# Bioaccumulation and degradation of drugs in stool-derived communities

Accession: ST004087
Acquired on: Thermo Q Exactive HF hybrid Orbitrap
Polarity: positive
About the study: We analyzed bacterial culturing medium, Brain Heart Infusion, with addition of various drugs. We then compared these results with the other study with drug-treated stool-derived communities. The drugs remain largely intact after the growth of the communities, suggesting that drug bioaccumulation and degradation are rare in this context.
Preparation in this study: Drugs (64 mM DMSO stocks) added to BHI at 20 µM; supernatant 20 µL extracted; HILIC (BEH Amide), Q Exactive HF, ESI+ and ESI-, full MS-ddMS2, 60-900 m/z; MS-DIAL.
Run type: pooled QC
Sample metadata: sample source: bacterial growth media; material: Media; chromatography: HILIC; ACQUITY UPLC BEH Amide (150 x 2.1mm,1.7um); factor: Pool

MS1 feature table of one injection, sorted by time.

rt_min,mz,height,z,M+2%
1.79,89.5072,6.3e5,-,-
1.80,60.0814,1.8e6,-,-
1.80,141.0006,9.1e5,-,-
1.80,304.1658,8.7e5,-,-
1.80,195.1130,7.1e5,-,-
1.80,168.0961,6.0e5,-,-
1.81,435.2206,1.6e6,-,-
1.81,164.0567,7.0e5,-,-
1.81,186.9809,5.6e5,-,-
1.81,104.4054,3.4e6,-,-
1.81,103.8104,3.2e6,3,-
1.81,81.0340,2.9e6,-,-
1.81,207.2068,2.8e6,-,-
1.81,154.9902,1.3e6,-,-
1.81,328.9154,9.6e5,-,-
1.82,98.5124,2.7e6,-,-
1.82,236.1872,6.1e5,-,-
1.82,158.0271,1.2e6,-,-
1.82,148.1140,7.4e5,-,-
1.83,188.1282,3.9e6,-,-
1.83,112.0871,1.5e6,-,-
1.83,142.1228,1.3e6,-,-
1.83,181.9882,8.2e5,-,-
1.83,247.1190,7.6e5,-,-
1.83,272.1605,5.5e5,-,-
1.84,251.1755,2.8e6,-,-
1.84,67.5429,4.3e5,-,-
1.85,139.0867,5.0e6,-,-
1.85,190.1074,2.6e6,-,-
1.85,186.0762,2.5e6,-,-
1.85,201.1388,2.0e6,-,-
1.85,285.1598,2.0e6,-,-
1.85,156.1021,1.2e6,-,-
1.85,187.0865,7.2e5,-,-
1.85,213.1599,7.0e5,-,-
1.85,89.0601,6.3e5,-,-
1.85,235.1443,4.6e5,-,-
1.85,189.0870,4.1e5,-,-
1.85,85.0765,3.8e6,-,-
1.85,214.1187,2.7e6,-,-
1.85,311.1502,6.5e5,-,-
1.85,95.0607,5.6e5,-,-
1.85,485.3087,5.0e5,-,-
1.86,208.1809,2.0e6,-,-
1.86,180.1020,1.7e6,-,-
1.86,311.1061,6.4e5,-,-
1.86,128.0820,4.2e5,-,-
1.86,247.1443,4.2e5,-,-
1.86,158.1541,4.0e5,-,-
1.87,156.0769,5.2e6,-,-
1.87,197.1286,4.6e6,1,-
1.87,747.3713,3.1e6,1,-
1.87,158.0925,1.9e6,-,-
1.87,272.1282,9.1e5,-,-
1.87,390.1757,8.5e5,-,-
1.87,469.2662,7.1e5,-,-
1.87,181.0972,6.5e5,-,-
1.87,170.0924,5.9e5,-,-
1.87,299.1755,5.6e5,-,-
1.87,317.1865,5.2e5,-,-
1.87,98.0715,5.0e5,-,-
1.87,283.2017,5.0e5,-,-
1.87,510.2924,4.8e5,-,-
1.87,249.1599,4.5e5,-,-
1.87,609.3605,4.5e5,-,-
1.87,193.1085,4.5e5,-,-
1.87,254.1864,3.9e5,-,-
1.87,224.0118,3.8e5,-,-
1.87,153.1023,5.1e6,1,-
1.87,230.1024,4.8e6,1,-
1.87,269.1861,4.8e6,1,-
1.87,151.0755,2.6e6,-,-
1.87,168.1020,1.9e6,-,-
1.87,341.1904,1.1e6,-,-
1.87,313.2121,1.1e6,-,-
1.87,267.1705,7.1e5,-,-
1.87,413.2397,6.4e5,-,-
1.87,487.2763,6.4e5,-,-
1.87,198.1125,6.0e5,-,-
1.87,212.1030,6.0e5,-,-
1.87,289.1548,5.7e5,-,-
1.87,274.1551,5.4e5,-,-
1.87,275.1600,5.0e5,-,-
1.87,252.1708,4.6e5,-,-
1.87,212.0918,4.2e5,-,-
1.87,354.1659,4.1e5,-,-
1.87,171.1129,4.0e5,-,-
1.88,328.1868,5.1e5,-,-
1.88,307.1442,5.1e5,-,-
1.88,243.1453,4.4e5,-,-
1.88,244.2021,4.3e5,-,-
1.88,123.0918,4.1e5,-,-
1.88,624.2464,4.1e5,-,-
1.89,220.1081,1.1e6,-,-
1.89,182.0812,9.4e5,-,-
1.89,261.1235,9.2e5,-,-
1.89,293.1134,8.4e5,-,-
1.89,86.0605,8.3e5,-,-
1.89,521.2245,4.0e5,-,-
1.89,90.0554,3.6e6,-,-
1.89,176.0918,1.4e6,-,-
1.89,264.1133,1.2e6,-,-
1.89,378.2392,9.5e5,-,-
1.89,310.2126,7.9e5,-,-
1.89,126.0551,6.5e5,-,-
1.89,219.1128,6.0e5,-,-
1.89,210.1318,5.7e5,-,-
1.89,331.1980,4.2e5,-,-
1.89,325.1872,4.2e5,-,-
1.89,651.3715,4.0e5,-,-
1.90,303.1704,2.3e6,-,-
1.90,505.2297,2.3e6,1,-
1.90,271.1439,1.1e6,-,-
1.90,542.2824,1.0e6,1,-
1.90,568.2980,9.2e5,1,-
1.90,398.2400,8.9e5,-,-
1.90,305.1497,8.4e5,-,-
1.90,489.3076,7.9e5,1,-
1.90,586.3815,7.0e5,1,-
1.90,267.1817,6.0e5,-,-
1.90,372.2248,5.1e5,-,-
1.90,180.1132,4.6e5,-,-
1.90,286.1552,4.5e5,-,-
1.90,129.0660,4.1e5,-,-
1.90,225.1234,4.0e5,-,-
1.90,215.1026,3.7e5,-,-
1.91,120.0810,2.0e6,1,-
1.91,324.0642,1.2e6,1,-
1.91,275.1026,1.1e6,-,-
1.91,270.1449,9.5e5,-,-
1.91,455.3229,9.0e5,1,-
1.91,155.0816,8.9e5,-,-
1.91,155.0758,8.6e5,-,-
1.91,127.0868,8.0e5,-,-
1.91,479.2119,7.7e5,-,-
1.91,347.1967,7.6e5,-,-
1.91,399.2242,7.1e5,-,-
1.91,239.1502,7.0e5,-,-
1.91,140.1071,6.9e5,-,-
1.91,520.2408,6.1e5,-,-
1.91,416.3232,6.0e5,-,-
1.91,590.2839,6.0e5,-,-
1.91,230.1157,5.3e5,-,-
1.91,382.1836,5.2e5,-,-
1.91,224.1282,5.0e5,-,-
1.91,372.2131,4.8e5,-,-
1.91,503.2533,4.6e5,-,-
1.91,274.1760,4.5e5,-,-
1.91,265.1183,4.3e5,-,-
1.91,149.0234,3.9e5,-,-
1.91,324.1707,3.7e5,-,-
1.91,273.1599,4.9e6,1,-
1.91,74.0969,3.0e6,-,-
1.91,232.1544,2.3e6,1,9
1.91,237.1598,1.9e6,1,-
1.91,324.2031,1.8e6,-,-
1.91,264.1345,1.6e6,1,-
1.91,169.2572,1.2e6,-,-
1.91,501.2715,9.4e5,-,-
1.91,225.1598,9.0e5,-,-
1.91,66.1159,6.6e5,-,-
1.91,113.0712,6.4e5,-,-
1.91,196.1446,6.3e5,-,-
1.91,511.1489,6.3e5,-,-
1.91,110.0604,5.6e5,-,-
1.91,370.0699,4.8e5,-,-
1.91,337.2236,3.9e5,-,-
1.92,153.0408,1.9e6,-,-
1.92,507.2817,1.8e6,1,-
1.92,134.0714,1.7e6,-,-
1.92,287.1714,9.9e5,-,-
1.92,68.1300,7.8e5,-,-
1.92,329.0432,7.7e5,-,-
1.92,266.1865,7.7e5,-,-
1.92,211.1079,6.9e5,-,-
1.92,269.1321,5.7e5,-,-
1.92,275.1391,5.7e5,-,-
1.92,202.1803,5.6e5,-,-
1.92,324.1289,5.1e5,-,-
1.92,312.1302,5.0e5,-,-
1.92,188.1393,4.6e5,-,-
1.92,91.0547,3.7e5,-,-
1.93,365.1821,4.0e6,1,-
1.93,427.2189,1.7e6,1,-
1.93,128.1072,1.7e6,-,-
1.93,206.0847,1.6e6,-,-
1.93,479.2618,1.1e6,1,-
1.93,231.1339,9.4e5,-,-
1.93,203.0485,8.8e5,-,-
1.93,133.0721,6.3e5,-,-
1.93,701.3881,4.2e5,-,-
1.94,203.1027,2.7e6,1,-
1.94,544.2407,1.9e6,1,-
1.94,205.0643,1.8e6,-,-
1.94,295.1290,9.0e5,-,-
1.94,366.2022,7.1e5,-,-
1.94,322.1873,4.6e5,-,-
1.94,141.0659,4.5e5,-,-
1.94,406.1975,4.4e5,-,-
1.94,641.3292,4.3e5,-,-
